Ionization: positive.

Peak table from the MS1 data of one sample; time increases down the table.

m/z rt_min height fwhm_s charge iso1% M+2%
324.207 11.31 9.0e3 8 - - -
540.946 11.34 2.0e4 71 - - -
223.107 11.34 9.8e3 18 - - -
470.356 11.37 1.9e4 61 - - -
236.184 11.40 3.0e4 70 - - -
811.401 11.40 1.7e4 14 - - -
224.185 11.40 1.2e4 41 - - -
198.185 11.40 9.7e3 16 - - -
382.029 11.43 1.6e4 93 - - -
1147.756 11.47 1.4e4 71 1 31 -
182.081 11.51 2.1e4 23 - - -
223.107 11.51 1.2e4 9 - - -
469.353 11.58 4.1e4 78 - - -
324.207 11.58 1.1e4 39 - - -
188.020 11.61 1.2e4 10 - - -
171.076 11.65 9.7e3 30 - - -
751.068 11.65 9.0e3 9 - - -
198.185 11.65 8.9e3 28 - - -
810.436 11.68 1.3e4 77 - - -
263.142 11.73 3.6e4 7 - - -
182.081 11.73 2.1e4 27 - - -
223.108 11.73 1.9e4 20 - - -
132.102 11.73 1.3e4 10 - - -
811.902 11.73 9.9e3 18 - - -
223.462 11.73 9.6e3 29 - - -
188.019 11.76 1.1e4 33 - - -
308.000 11.76 1.1e4 53 - - -
223.465 11.76 9.2e3 27 - - -
268.061 11.79 1.1e4 27 - - -
207.159 11.79 1.0e4 10 - - -
1139.648 11.82 1.2e4 22 - - -
188.016 11.85 1.3e4 37 - - -
380.036 11.85 9.5e3 49 - - -
236.183 11.91 2.6e4 28 - - -
249.206 11.91 1.5e4 25 - - -
470.357 11.91 1.3e4 10 - - -
266.232 11.96 2.1e4 12 - - -
235.182 11.96 2.1e4 19 - - -
812.417 11.99 9.5e3 39 - - -
378.026 12.02 4.2e4 68 - - -
810.899 12.05 3.2e4 103 - - -
818.411 12.08 1.9e4 31 - - -
1495.823 12.10 5.1e4 14 - - -
132.100 12.10 3.3e4 9 - - -
338.253 12.10 2.6e4 16 - - -
381.035 12.10 2.0e4 56 - - -
263.146 12.10 1.1e4 18 - - -
609.270 12.13 4.8e4 284 - - -
132.101 12.13 2.8e4 19 - - -
319.149 12.13 2.3e4 16 - - -
132.102 12.18 5.8e4 11 - - -
223.458 12.18 1.5e4 13 - - -
810.398 12.20 3.7e4 55 1 53 -
282.136 12.20 2.8e4 9 - - -
313.119 12.23 5.1e4 8 - - -
297.039 12.23 3.8e4 7 - - -
182.079 12.23 2.9e4 10 - - -
149.074 12.23 1.6e4 11 - - -
223.107 12.26 3.6e4 8 - - -
818.912 12.26 1.7e4 28 - - -
810.938 12.26 1.1e4 18 - - -
297.039 12.29 4.7e4 11 - - -
266.232 12.29 1.9e4 8 - - -
236.180 12.29 9.3e3 13 - - -
236.184 12.31 3.3e4 24 - - -
382.029 12.34 1.2e4 18 - - -
612.207 12.39 3.0e4 20 - - -
540.946 12.39 2.4e4 13 - - -
1147.755 12.39 1.4e4 10 - - -
1120.726 12.42 1.6e4 10 - - -
294.264 12.45 8.6e3 10 - - -
379.038 12.48 4.3e4 26 - - -
610.260 12.48 2.1e4 417 - - -
164.074 12.51 3.1e4 10 - - -
384.218 12.54 4.5e4 11 - - -
384.213 12.54 3.8e4 11 - - -
380.300 12.54 3.7e4 10 - - -
610.273 12.54 1.9e4 43 - - -
338.253 12.54 1.8e4 11 - - -
377.033 12.54 1.6e4 19 - - -
1101.617 12.54 1.5e4 21 - - -
235.183 12.54 1.5e4 20 - - -
641.269 12.54 1.4e4 15 - - -
405.196 12.54 1.1e4 53 - - -
132.102 12.56 5.7e4 8 - - -
1233.792 12.56 3.2e4 15 - - -
188.019 12.56 1.6e4 32 - - -
249.206 12.56 1.4e4 20 - - -
304.634 12.61 1.6e4 160 - - -
188.017 12.61 1.4e4 47 - - -
612.207 12.67 4.1e4 16 1 24 -
266.232 12.70 2.6e4 25 - - -
610.210 12.70 2.3e4 58 - - -
1139.651 12.70 1.2e4 70 - - -
236.184 12.73 3.2e4 16 - - -
1147.756 12.73 2.0e4 108 - - -
253.127 12.77 2.2e4 19 - - -
249.206 12.77 1.7e4 24 - - -
270.153 12.80 3.8e4 11 - - -
270.150 12.80 2.7e4 11 - - -
